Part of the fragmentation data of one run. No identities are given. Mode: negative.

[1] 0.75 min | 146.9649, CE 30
| m/z | rel. int. |
|---|---|
| 72.2252 | 910 |
| 73.7764 | 951 |
| 146.9646 | 999 |

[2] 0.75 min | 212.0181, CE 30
| m/z | rel. int. |
|---|---|
| 92.0493 | 275 |
| 134.0270 | 55 |
| 136.0426 | 226 |
| 141.0005 | 261 |
| 146.0964 | 419 |
| 148.1122 | 999 |
| 156.0117 | 205 |

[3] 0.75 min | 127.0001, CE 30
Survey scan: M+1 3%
| m/z | rel. int. |
|---|---|
| 126.9040 | 999 |

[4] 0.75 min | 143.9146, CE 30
| m/z | rel. int. |
|---|---|
| 70.9230 | 15 |
| 71.0015 | 18 |
| 99.9245 | 999 |
| 143.9151 | 98 |

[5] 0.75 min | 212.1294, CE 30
| m/z | rel. int. |
|---|---|
| 92.0493 | 272 |
| 134.0270 | 49 |
| 136.0426 | 186 |
| 141.0004 | 275 |
| 146.0965 | 431 |
| 148.1121 | 999 |
| 156.0115 | 197 |

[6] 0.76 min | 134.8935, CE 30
| m/z | rel. int. |
|---|---|
| 99.9242 | 15 |
| 134.8935 | 999 |

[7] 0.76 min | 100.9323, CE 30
| m/z | rel. int. |
|---|---|
| 89.0741 | 21 |
| 100.9322 | 999 |

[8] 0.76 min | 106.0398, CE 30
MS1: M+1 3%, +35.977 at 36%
| m/z | rel. int. |
|---|---|
| 73.7414 | 24 |
| 79.0287 | 40 |
| 86.4946 | 22 |
| 99.0561 | 26 |
| 106.0399 | 999 |

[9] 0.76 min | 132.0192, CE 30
| m/z | rel. int. |
|---|---|
| 77.0131 | 999 |
| 91.0291 | 406 |
| 129.1097 | 266 |
| 132.0196 | 330 |

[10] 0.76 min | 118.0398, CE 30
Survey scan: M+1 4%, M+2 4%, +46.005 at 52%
| m/z | rel. int. |
|---|---|
| 91.0289 | 585 |
| 100.9250 | 591 |
| 118.0401 | 999 |

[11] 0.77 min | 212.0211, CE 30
| m/z | rel. int. |
|---|---|
| 92.0493 | 294 |
| 134.0268 | 56 |
| 136.0426 | 199 |
| 141.0003 | 302 |
| 146.0965 | 381 |
| 148.1122 | 999 |
| 156.0116 | 190 |

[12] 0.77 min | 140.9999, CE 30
| m/z | rel. int. |
|---|---|
| 137.5745 | 999 |

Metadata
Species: Homo sapiens
Mass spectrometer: Thermo Q Exactive HF hybrid Orbitrap
Method: reversed phase C18, negative mode
Genotype: HADHA knockout
Material: iPSC-derived cardiomyocytes
Mass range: lowmz
Time: 6 days
Treatment: fatty acid supplementation
Project: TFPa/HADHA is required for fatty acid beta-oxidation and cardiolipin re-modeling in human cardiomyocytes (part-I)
